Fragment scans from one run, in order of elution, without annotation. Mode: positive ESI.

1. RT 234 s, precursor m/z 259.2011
MZ Intensity
69.0732 85
86.0974 999
91.0551 53
107.0463 57
146.1174 388
147.1188 66
199.0260 51
216.9425 51
234.9503 188
236.9450 69

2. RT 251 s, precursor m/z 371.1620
MZ Intensity
86.0971 52
110.0686 59
120.0809 207
175.1211 64
241.0956 161
284.1219 60
325.0763 90
343.0846 85
353.1483 99
354.8829 52
369.2227 97
371.1595 999

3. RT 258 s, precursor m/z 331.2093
MZ Intensity
86.0998 52
130.0681 81
132.0812 124
133.0666 51
144.0809 96
147.1153 55
159.0926 109
209.1318 51
271.0606 51
287.1795 53
329.1949 174
331.2079 999

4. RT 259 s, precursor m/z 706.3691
MZ Intensity
70.0677 102
86.0976 154
110.0722 78
120.0811 675
136.0750 74
159.0878 54
171.1118 58
175.1179 71
199.1096 80
201.1257 55
217.1180 999
218.1192 100
229.1183 71
233.1643 315
261.1597 110
263.1329 53
325.2213 54
376.1851 170
445.2574 65
513.2495 56
574.2985 97
644.0109 66

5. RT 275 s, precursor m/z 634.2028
MZ Intensity
148.0018 25
395.2536 28
484.2490 37
502.2586 55
518.2272 47
520.2689 86
522.2477 37
534.2203 34
536.2350 999
537.2371 330
538.2388 102
539.2414 24
540.2324 21
554.2446 64

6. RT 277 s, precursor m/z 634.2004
MZ Intensity
395.2536 25
484.2494 42
500.2143 28
502.2603 41
518.2284 32
520.2683 85
522.2476 27
534.2215 23
536.2347 999
537.2392 331
538.2371 102
554.2494 78
555.2487 27

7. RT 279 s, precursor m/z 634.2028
MZ Intensity
86.0972 25
148.0039 32
337.1176 22
339.1345 26
484.2514 22
502.2605 54
518.2250 37
520.2692 101
521.2739 24
522.2436 26
534.2184 43
536.2357 999
537.2394 340
538.2418 92
554.2457 83
555.2502 23

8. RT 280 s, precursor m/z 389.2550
MZ Intensity
86.0972 54
130.0668 44
131.0864 40
133.1046 45
147.1197 42
157.1028 41
169.0991 37
180.1064 40
213.1610 41
227.1450 40
252.1898 44
260.1624 45
353.2503 91
387.2355 308
389.2524 999

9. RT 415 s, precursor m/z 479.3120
MZ Intensity
479.3130 999

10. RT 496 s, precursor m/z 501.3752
MZ Intensity
501.3769 999

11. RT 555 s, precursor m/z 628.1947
MZ Intensity
73.0480 117
207.0305 104
223.0630 571
224.0626 121
225.0442 167
266.9972 187
281.0503 149
282.0463 67
285.0091 386
286.0092 64
297.0811 97
299.0607 479
300.0636 130
341.0166 103
355.0692 999
356.0704 350
357.0661 188
359.0265 209
360.0276 70
371.1017 205
373.0928 70
429.0883 75

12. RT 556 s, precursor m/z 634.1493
MZ Intensity
73.0482 54
223.0645 143
224.0639 92
225.0562 125
226.0551 76
226.9483 73
266.9971 88
281.0532 57
285.0119 72
288.0068 56
299.0637 104
300.0576 67
301.0620 166
302.0655 68
355.0737 58
356.0695 126
357.0658 193
358.0694 252
359.0640 64
361.0226 66
373.0926 53
634.1493 999

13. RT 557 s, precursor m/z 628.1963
MZ Intensity
73.0481 117
149.0441 105
223.0619 564
224.0630 91
225.0426 246
266.9991 155
281.0489 190
282.0513 81
285.0094 329
286.0109 78
297.0841 96
299.0617 483
300.0608 89
341.0185 97
355.0694 999
356.0708 387
357.0669 168
359.0280 222
371.1008 234
372.1016 83
373.0931 78
429.0865 106

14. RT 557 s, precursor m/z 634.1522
MZ Intensity
73.0486 130
223.0642 135
225.0585 144
286.0059 123
299.0615 142
300.0630 141
301.0605 100
342.0168 95
355.0666 79
357.0672 363
358.0693 220
359.0659 133
362.0230 115
631.4527 75
634.1505 999

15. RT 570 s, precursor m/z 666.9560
MZ Intensity
87.0444 999
646.9274 182

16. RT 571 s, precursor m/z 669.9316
MZ Intensity
87.0448 214
200.1204 59
669.9315 999

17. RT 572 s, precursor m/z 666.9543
MZ Intensity
87.0449 999
203.1255 383
311.2969 285
646.4316 419
646.9545 291

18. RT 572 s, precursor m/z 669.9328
MZ Intensity
87.0455 297
200.1193 66
417.2401 64
646.4386 71
669.9344 999

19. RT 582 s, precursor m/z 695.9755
MZ Intensity
87.0454 999
145.0844 201
675.4755 204
693.4255 214

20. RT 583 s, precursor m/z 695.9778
MZ Intensity
87.0448 999
675.9517 307
676.4537 381

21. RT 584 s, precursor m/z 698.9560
MZ Intensity
87.0434 133
261.1719 67
355.0711 73
675.4557 64
675.9468 76
698.9543 999

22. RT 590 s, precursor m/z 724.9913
MZ Intensity
87.0450 999
200.1185 188
203.1250 287
704.4722 220

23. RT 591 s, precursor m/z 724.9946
MZ Intensity
87.0459 999
117.0906 174
203.1267 389
204.1286 137
704.9753 198

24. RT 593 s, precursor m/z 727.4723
MZ Intensity
87.0462 230
200.1236 53
203.1267 52
261.1723 32
649.4088 42
704.4742 64
704.9757 49
724.8257 49
725.1464 83
725.4883 105
725.8251 57
727.4747 999

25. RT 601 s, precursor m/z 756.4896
MZ Intensity
81.0326 30
87.0445 149
200.1217 67
203.1256 53
444.7852 35
649.4039 33
733.4968 63
756.4938 999

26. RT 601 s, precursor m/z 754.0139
MZ Intensity
87.0452 999
200.1202 158
203.1268 272

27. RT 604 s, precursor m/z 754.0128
MZ Intensity
87.0448 999
200.1211 199
203.1277 201
261.1670 219
733.4952 227

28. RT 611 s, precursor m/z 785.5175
MZ Intensity
87.0446 204
200.1191 53
203.1278 53
261.1681 27
417.2433 26
762.5158 25
763.0195 35
765.5095 21
783.5377 66
783.8841 58
785.5175 999

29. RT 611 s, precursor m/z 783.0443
MZ Intensity
87.0445 999
117.0898 181
175.1327 179
203.1280 298
233.1791 139
319.2046 172
399.2368 152
467.3103 146
779.5117 196

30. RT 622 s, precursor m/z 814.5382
MZ Intensity
87.0455 139
88.0488 32
145.0864 29
200.1208 56
203.1285 81
204.1306 30
261.1732 41
812.5518 35
814.5338 999

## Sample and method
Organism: Mus musculus
Mass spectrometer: maXis
Preparation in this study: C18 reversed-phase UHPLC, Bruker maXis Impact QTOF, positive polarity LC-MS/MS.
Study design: Untargeted LC-MS/MS metabolomics of mouse samples from a study of type I and type II natural killer T cells in non-alcoholic steatohepatitis.
Method: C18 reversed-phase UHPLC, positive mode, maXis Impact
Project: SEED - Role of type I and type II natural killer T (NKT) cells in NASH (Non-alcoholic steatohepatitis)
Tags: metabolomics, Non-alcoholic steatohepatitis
